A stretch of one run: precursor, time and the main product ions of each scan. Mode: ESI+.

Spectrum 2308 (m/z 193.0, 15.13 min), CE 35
146.9 10
157.0 4
174.8 100

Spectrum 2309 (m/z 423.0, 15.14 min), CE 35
231.0 5
316.9 8
361.0 6
377.1 4
387.3 4
404.9 100

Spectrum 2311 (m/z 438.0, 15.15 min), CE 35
393.9 100
418.9 6
420.0 7

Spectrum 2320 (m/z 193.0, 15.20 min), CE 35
146.9 8
174.8 100

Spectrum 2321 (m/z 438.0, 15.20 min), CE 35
394.0 100
418.9 11
420.0 8

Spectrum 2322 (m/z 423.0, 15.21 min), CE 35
230.9 6
316.9 6
361.1 6
377.0 4
405.0 100

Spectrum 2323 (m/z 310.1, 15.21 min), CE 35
117.9 100
213.4 5
214.1 13
292.1 5

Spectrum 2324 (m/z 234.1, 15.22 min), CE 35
144.1 13
174.0 20
188.1 37
188.9 11
206.0 16
215.4 24
216.2 100
224.4 9
225.1 31
234.1 11

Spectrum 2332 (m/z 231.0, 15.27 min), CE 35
129.1 17
144.6 16
184.9 30
187.0 23
195.1 70
200.5 26
202.9 16
210.9 23
212.0 31
213.1 100

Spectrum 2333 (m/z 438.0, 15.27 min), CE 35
394.0 100
418.9 10
420.0 7

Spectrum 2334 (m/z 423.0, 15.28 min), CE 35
230.9 12
317.0 8
318.9 4
343.0 4
361.0 8
387.0 4
405.0 100

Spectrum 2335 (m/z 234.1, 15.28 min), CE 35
121.9 7
170.2 7
171.9 8
188.0 41
192.3 11
198.3 11
205.9 18
216.0 100
217.0 16
225.1 20

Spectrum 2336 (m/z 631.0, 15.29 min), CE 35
372.2 3
420.9 4
422.0 9
439.0 53
440.0 100
494.8 5
526.1 7
534.0 8
595.9 4
613.9 11

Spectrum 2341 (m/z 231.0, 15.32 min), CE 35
108.8 14
149.1 25
170.1 11
183.1 23
184.0 14
185.0 19
187.3 36
202.1 11
212.2 9
212.9 100

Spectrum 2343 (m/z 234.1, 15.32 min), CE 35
143.9 7
188.0 23
190.0 8
192.0 9
198.1 15
201.9 11
206.0 34
216.0 100
217.0 20
225.1 16

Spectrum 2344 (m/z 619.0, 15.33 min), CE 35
427.1 100
438.9 19
600.6 8

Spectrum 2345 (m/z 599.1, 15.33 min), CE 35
371.0 4
389.0 8
407.0 100

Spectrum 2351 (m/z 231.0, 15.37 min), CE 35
82.8 26
140.2 28
142.9 52
145.0 42
194.0 36
202.0 61
202.7 22
203.4 22
212.2 33
213.1 100

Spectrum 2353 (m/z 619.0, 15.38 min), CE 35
319.0 3
409.0 3
427.0 100
439.1 26
601.0 5

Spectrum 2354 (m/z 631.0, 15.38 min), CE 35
421.1 15
422.0 8
438.8 48
439.5 8
440.1 100
443.7 5
533.3 7
614.3 4

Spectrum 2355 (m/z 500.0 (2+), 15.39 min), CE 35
308.0 35
309.4 39
335.4 31
371.0 48
387.3 57
438.9 36
460.9 32
482.1 100
491.2 60
491.8 36

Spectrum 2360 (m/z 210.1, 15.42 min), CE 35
174.9 6
192.8 100

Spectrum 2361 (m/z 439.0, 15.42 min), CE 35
305.0 3
333.1 7
377.0 4
395.0 5
403.0 10
420.9 100

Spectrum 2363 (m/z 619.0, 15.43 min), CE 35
427.0 100
439.0 21
600.8 6

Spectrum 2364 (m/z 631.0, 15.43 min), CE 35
420.9 4
438.9 25
440.0 100
475.9 4

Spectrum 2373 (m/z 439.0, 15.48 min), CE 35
305.0 3
333.0 8
376.9 5
394.0 4
395.0 4
402.9 11
420.9 100

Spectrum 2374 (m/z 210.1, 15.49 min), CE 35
174.9 6
192.8 100

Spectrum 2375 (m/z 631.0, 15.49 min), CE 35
421.0 9
438.9 100

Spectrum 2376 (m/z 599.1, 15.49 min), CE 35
388.9 6
407.0 100

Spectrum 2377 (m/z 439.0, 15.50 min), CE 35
333.9 7
378.0 4
396.0 5
404.0 9
421.4 6
422.1 100

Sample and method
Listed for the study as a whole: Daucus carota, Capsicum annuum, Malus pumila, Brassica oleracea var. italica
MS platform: LTQ-FT (Thermo Fisher Scientific)
Sample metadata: tissue: fruit; organism: Capsicum annuum; isolate: KDRI2022_SE62_KP008
Study: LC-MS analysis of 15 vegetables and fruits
